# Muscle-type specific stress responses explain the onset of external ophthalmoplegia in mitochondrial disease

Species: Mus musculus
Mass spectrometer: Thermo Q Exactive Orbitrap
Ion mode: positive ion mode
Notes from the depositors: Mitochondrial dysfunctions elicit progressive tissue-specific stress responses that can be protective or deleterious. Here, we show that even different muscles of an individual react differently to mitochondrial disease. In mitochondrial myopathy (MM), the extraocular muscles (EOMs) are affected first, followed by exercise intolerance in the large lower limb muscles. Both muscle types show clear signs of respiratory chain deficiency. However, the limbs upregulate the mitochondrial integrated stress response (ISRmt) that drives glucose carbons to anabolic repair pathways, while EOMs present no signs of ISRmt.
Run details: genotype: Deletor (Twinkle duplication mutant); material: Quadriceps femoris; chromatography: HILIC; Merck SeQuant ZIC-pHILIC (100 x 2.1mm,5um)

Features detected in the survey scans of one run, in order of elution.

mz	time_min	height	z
85.028	5.85	1.9e5	-
380.874	5.85	1.7e5	-
526.883	5.85	1.4e5	-
138.043	5.87	9.3e5	-
88.076	5.89	7.9e5	-
329.227	5.89	4.3e5	-
250.892	5.89	2.3e5	-
205.120	5.89	2.1e5	-
262.179	5.89	1.7e5	-
276.101	5.90	2.2e5	-
128.071	5.92	1.6e5	-
328.223	5.94	2.9e6	-
137.090	5.94	6.2e5	-
250.105	5.94	3.4e5	-
242.984	5.94	2.3e5	-
101.071	5.94	1.6e5	-
332.186	5.94	1.4e5	-
182.104	5.96	9.6e5	-
59.061	5.96	8.8e5	-
135.003	5.96	3.9e5	-
370.956	5.96	2.9e5	-
112.087	5.96	2.7e5	-
75.100	5.96	1.9e5	-
392.938	5.96	1.4e5	-
89.071	5.96	1.3e5	-
104.071	5.98	2.6e6	-
137.053	5.98	1.0e6	-
348.975	5.98	6.0e5	-
308.956	5.98	4.2e5	-
372.187	5.98	3.5e5	-
256.059	5.98	2.2e5	-
138.030	5.98	2.1e5	-
232.129	5.98	2.0e5	-
174.996	5.98	1.4e5	-
229.062	5.98	1.2e5	-
265.130	6.00	1.4e6	1
286.974	6.00	8.9e5	-
172.116	6.00	3.1e5	-
56.050	6.00	2.9e5	-
410.975	6.00	2.9e5	-
168.066	6.00	2.3e5	-
67.029	6.00	2.2e5	-
145.105	6.02	2.8e6	1
200.054	6.02	1.8e6	-
240.109	6.02	1.0e6	-
160.025	6.02	8.8e5	-
154.072	6.02	7.0e5	-
178.072	6.02	6.3e5	-
190.108	6.02	5.9e5	-
148.097	6.02	4.2e5	-
311.040	6.02	3.4e5	-
312.167	6.02	3.2e5	-
201.124	6.02	3.2e5	-
116.107	6.02	2.9e5	-
132.077	6.02	2.9e5	-
160.062	6.02	2.5e5	-
114.055	6.02	2.1e5	-
129.102	6.02	2.0e5	-
60.081	6.02	2.0e5	-
432.957	6.02	1.9e5	-
269.125	6.04	2.6e6	-
317.048	6.04	1.2e6	-
119.035	6.04	8.1e5	-
196.984	6.04	7.4e5	-
264.992	6.04	7.0e5	-
221.002	6.04	6.4e5	-
130.050	6.04	5.9e5	-
267.120	6.04	4.6e5	-
217.068	6.04	4.2e5	-
213.124	6.04	3.7e5	-
182.007	6.04	3.4e5	-
158.081	6.04	3.4e5	-
297.153	6.04	3.3e5	-
165.014	6.04	3.3e5	-
310.132	6.04	3.2e5	-
217.119	6.04	3.1e5	-
330.060	6.04	3.1e5	-
164.038	6.04	3.0e5	-
55.029	6.04	2.8e5	-
310.176	6.04	2.5e5	-
70.065	6.04	2.3e5	-
463.031	6.04	2.2e5	-
423.012	6.04	2.0e5	-
304.985	6.04	1.8e5	-
304.176	6.04	1.3e5	-
187.108	6.06	2.0e6	-
204.113	6.06	1.5e6	-
112.051	6.06	8.7e5	-
228.098	6.06	8.3e5	-
161.092	6.06	8.3e5	-
339.030	6.06	7.6e5	-
137.037	6.06	6.9e5	-
222.036	6.06	4.7e5	-
102.091	6.06	3.6e5	-
255.140	6.06	3.4e5	-
204.143	6.06	2.5e5	-
119.090	6.06	2.4e5	-
296.063	6.06	2.3e5	-
91.687	6.06	1.3e5	-
85.028	6.08	9.6e5	-
206.102	6.08	8.2e5	-
265.987	6.08	6.0e5	-
218.966	6.08	4.9e5	-
229.166	6.08	4.3e5	-
159.113	6.08	3.1e5	-
56.013	6.08	2.3e5	-
243.010	6.08	2.2e5	-
225.132	6.08	2.1e5	-
384.295	6.08	2.0e5	-
349.969	6.08	1.4e5	-
117.102	6.08	1.3e5	-
107.967	6.10	1.8e6	-
156.138	6.10	9.5e5	-
100.076	6.10	7.9e5	-
244.005	6.10	7.5e5	-
239.050	6.10	4.8e5	-
197.078	6.10	4.3e5	-
213.931	6.10	2.4e5	-
163.133	6.10	2.2e5	-
250.080	6.12	2.9e5	-
239.106	6.12	2.4e5	-
201.058	6.12	2.1e5	-
215.125	6.14	3.8e5	-
162.014	6.14	1.9e5	-
86.096	6.16	1.8e6	-
268.141	6.20	7.3e5	-
197.981	6.21	1.9e5	-
83.022	6.23	4.1e5	-
62.043	6.25	2.2e6	-
122.069	6.25	3.3e5	-
65.019	6.25	2.0e5	-
62.037	6.27	1.5e6	-
273.167	6.29	3.7e5	-
322.023	6.29	2.6e5	-
124.059	6.29	1.7e5	-
329.143	6.31	6.2e5	-
61.053	6.31	5.2e5	-
173.129	6.31	4.1e5	-
61.045	6.31	2.1e5	-
136.022	6.33	4.1e5	-
70.065	6.33	1.9e5	-
120.102	6.35	5.6e5	-
490.199	6.35	5.6e5	-
133.099	6.35	3.6e5	-
84.081	6.35	1.9e5	-
176.066	6.37	2.7e6	-
204.203	6.37	1.1e6	-
174.014	6.37	1.0e6	-
129.066	6.37	3.7e5	-
191.103	6.37	3.2e5	-
327.091	6.37	3.1e5	-
130.159	6.37	2.9e5	-
241.079	6.37	2.7e5	-
132.062	6.37	2.6e5	-
216.059	6.39	2.1e6	-
130.050	6.39	8.3e5	-
132.097	6.39	8.1e5	-
261.127	6.39	6.6e5	-
134.109	6.39	3.5e5	-
195.123	6.39	3.3e5	-
195.996	6.41	8.1e5	-
326.254	6.41	4.2e5	-
309.227	6.41	3.5e5	-
60.045	6.41	2.5e5	-
62.046	6.41	2.4e5	-
381.085	6.45	2.3e6	-
204.142	6.45	2.1e6	-
205.116	6.45	8.5e5	-
145.050	6.47	1.8e6	-
251.186	6.47	8.8e5	-
206.076	6.47	5.6e5	-
204.102	6.49	2.0e6	-
102.091	6.49	1.2e6	-
59.072	6.49	9.1e5	-
147.003	6.49	5.5e5	-
58.064	6.51	1.4e6	-
403.067	6.51	1.2e6	-
167.032	6.51	4.4e5	-
204.356	6.52	9.9e5	-
332.069	6.52	5.1e5	-
60.081	6.54	1.4e6	-
82.053	6.56	2.7e6	-
407.239	6.56	1.8e6	-
203.814	6.56	1.1e6	-
266.098	6.58	5.0e5	-
100.112	6.60	1.4e6	-
144.138	6.60	1.1e6	-
203.889	6.60	1.0e6	-
328.160	6.62	6.5e5	-
203.893	6.62	5.7e5	-
204.435	6.64	1.0e6	-
203.811	6.64	9.6e5	-
204.047	6.66	2.9e6	-
204.198	6.66	1.7e6	-
184.920	6.66	8.5e5	-
204.207	6.66	5.7e5	-
166.087	6.66	4.7e5	-
141.066	6.68	9.2e5	-
234.918	6.68	9.1e5	-
334.223	6.68	6.1e5	-
204.153	6.70	4.9e5	-
203.814	6.72	6.1e5	-
136.097	6.72	4.6e5	-
167.043	6.72	3.8e5	-
70.065	6.72	2.3e5	-
191.102	6.72	1.6e5	-
84.044	6.74	6.0e5	-
84.081	6.74	3.4e5	-
130.050	6.74	2.7e5	-
199.069	6.76	1.8e6	-
186.113	6.76	1.2e6	-
150.090	6.76	9.0e5	-
321.154	6.76	2.6e5	-
221.051	6.78	1.8e5	-
102.055	6.80	1.9e6	-
145.061	6.80	1.4e6	-
118.080	6.80	1.1e6	-
128.070	6.80	4.2e5	-
276.156	6.80	2.9e5	-
75.100	6.80	2.4e5	-
189.087	6.81	7.7e5	-
215.043	6.81	3.8e5	-
308.182	6.81	3.6e5	-
144.982	6.81	2.8e5	-
244.152	6.81	2.4e5	-
168.065	6.81	1.7e5	-
118.082	6.83	2.7e6	-
133.099	6.83	3.4e5	-
146.926	6.83	3.3e5	-
282.030	6.83	2.8e5	-
206.046	6.83	2.7e5	-
176.139	6.83	2.5e5	-
173.129	6.83	2.1e5	-
216.059	6.85	1.3e6	-
180.061	6.85	1.2e6	-
141.084	6.85	9.4e5	1
118.073	6.85	6.2e5	-
232.033	6.85	5.3e5	-
192.024	6.85	5.1e5	-
315.158	6.85	3.2e5	-
178.108	6.85	3.1e5	-
211.069	6.85	3.0e5	-
148.060	6.85	2.7e5	-
370.234	6.85	2.5e5	-
184.064	6.87	1.7e6	-
176.066	6.87	7.4e5	-
229.167	6.87	4.6e5	-
118.092	6.89	1.9e6	-
118.052	6.89	1.4e6	-
242.158	6.89	5.5e5	-
84.911	6.89	3.0e5	-
196.035	6.89	1.9e5	-
156.042	6.91	9.2e5	-
291.264	6.91	5.3e5	-
309.227	6.91	3.9e5	-
69.070	6.91	3.4e5	-
222.020	6.91	3.3e5	-
334.160	6.91	2.7e5	-
257.147	6.93	1.5e6	-
132.097	6.93	7.3e5	-
112.051	6.93	5.6e5	-
191.150	6.93	4.6e5	-
222.149	6.93	3.8e5	-
84.064	6.93	3.2e5	-
162.076	6.93	3.2e5	-
343.190	6.93	1.6e5	-
170.970	6.95	4.4e5	-
333.168	6.97	8.0e5	-
118.098	6.97	5.3e5	-
221.113	6.97	3.0e5	-
400.183	6.99	1.2e6	1
273.048	6.99	8.3e5	-
408.149	6.99	4.9e5	-
257.074	6.99	4.1e5	-
326.254	6.99	3.0e5	-
72.081	7.01	2.8e6	-
81.045	7.01	1.2e6	-
102.128	7.01	9.3e5	-
166.107	7.01	9.2e5	-
159.028	7.01	8.3e5	-
202.992	7.01	7.2e5	-
151.056	7.01	6.8e5	-
354.078	7.01	4.4e5	-
158.154	7.01	3.9e5	-
234.015	7.01	3.7e5	-
397.034	7.01	3.7e5	-
255.109	7.01	3.4e5	-
70.065	7.01	2.2e5	-
186.944	7.01	1.6e5	-
137.040	7.03	1.4e6	-
150.052	7.03	6.5e5	-
181.010	7.03	5.2e5	-
270.085	7.05	9.7e5	-
386.167	7.05	3.6e5	-
292.067	7.05	3.1e5	-
502.158	7.05	2.9e5	-
333.100	7.05	2.6e5	-
187.058	7.05	2.5e5	-
222.125	7.07	1.4e6	-
137.041	7.07	1.3e6	-
137.050	7.07	1.2e6	-
194.022	7.07	9.6e5	-
150.063	7.07	7.4e5	-
391.026	7.07	6.0e5	-
293.075	7.07	5.6e5	-
269.101	7.07	5.6e5	-
137.039	7.07	5.2e5	-
87.026	7.07	5.0e5	-
137.088	7.07	4.7e5	-
148.043	7.07	3.4e5	-
335.034	7.07	3.2e5	-
454.154	7.07	3.2e5	-
246.130	7.07	3.0e5	-
309.049	7.07	2.9e5	-
354.989	7.07	2.4e5	-
57.034	7.07	2.0e5	-
151.058	7.09	6.0e5	-
137.003	7.09	4.2e5	-
106.049	7.09	3.7e5	-
518.132	7.09	1.9e5	-
56.050	7.11	8.5e5	-
61.011	7.11	7.9e5	-
119.035	7.11	6.9e5	-
491.253	7.11	5.9e5	-
382.147	7.11	3.0e5	-
166.053	7.11	2.3e5	-
74.024	7.11	1.3e5	-
62.036	7.11	1.3e5	-
138.043	7.12	2.9e6	-
329.026	7.12	2.2e6	1
575.125	7.12	2.2e6	1
332.097	7.12	2.0e6	-
182.102	7.12	8.7e5	-
314.146	7.12	6.1e5	-
134.031	7.12	4.8e5	-
352.992	7.12	4.7e5	-
361.146	7.12	3.6e5	-
166.096	7.12	3.6e5	-
310.045	7.12	2.9e5	-
480.175	7.12	2.6e5	-
462.103	7.12	2.2e5	-
110.035	7.12	1.7e5	-
59.684	7.12	1.5e5	-
67.271	7.12	1.4e5	-
372.151	7.14	7.1e5	-
581.133	7.14	7.0e5	-
375.052	7.14	4.6e5	-
597.106	7.14	3.6e5	-
442.266	7.14	2.4e5	-
165.076	7.14	2.1e5	-
150.076	7.14	1.6e5	-
55.029	7.14	1.5e5	-
73.028	7.14	1.4e5	-
150.067	7.16	2.9e5	-
160.062	7.16	1.7e5	-
137.053	7.18	6.3e5	-
249.147	7.18	2.9e5	-
178.072	7.18	2.4e5	-
135.036	7.18	2.0e5	-
147.998	7.18	1.3e5	-
345.000	7.20	4.2e5	-
310.176	7.20	3.0e5	-
201.087	7.20	2.8e5	-
351.008	7.20	2.4e5	-
218.114	7.20	1.8e5	-
256.165	7.20	1.5e5	-
57.034	7.20	1.3e5	-
133.049	7.20	1.3e5	-
213.123	7.22	1.7e6	1
202.048	7.22	4.1e5	-
196.984	7.22	3.2e5	-
326.160	7.22	3.1e5	-
249.989	7.22	2.6e5	-
149.023	7.22	1.8e5	-
225.196	7.22	1.7e5	-
129.066	7.22	1.4e5	-
64.016	7.24	2.8e6	-
186.074	7.24	1.7e6	-
176.128	7.24	7.4e5	-
413.008	7.24	3.6e5	-
187.037	7.24	2.5e5	-
175.071	7.24	2.2e5	-
137.055	7.24	2.1e5	-
157.097	7.24	2.0e5	-
407.000	7.24	1.9e5	-
62.982	7.26	1.9e6	-
160.901	7.26	1.6e6	-
74.071	7.26	1.5e6	-
94.930	7.26	9.3e5	-
146.081	7.26	7.0e5	-
247.093	7.26	3.9e5	-
88.076	7.26	3.4e5	-
218.966	7.26	2.5e5	-
70.065	7.26	2.3e5	-
270.145	7.26	2.3e5	-
160.043	7.26	2.1e5	-
119.016	7.26	1.8e5	-
114.055	7.26	1.8e5	-
428.982	7.26	1.4e5	-
174.076	7.26	1.3e5	-
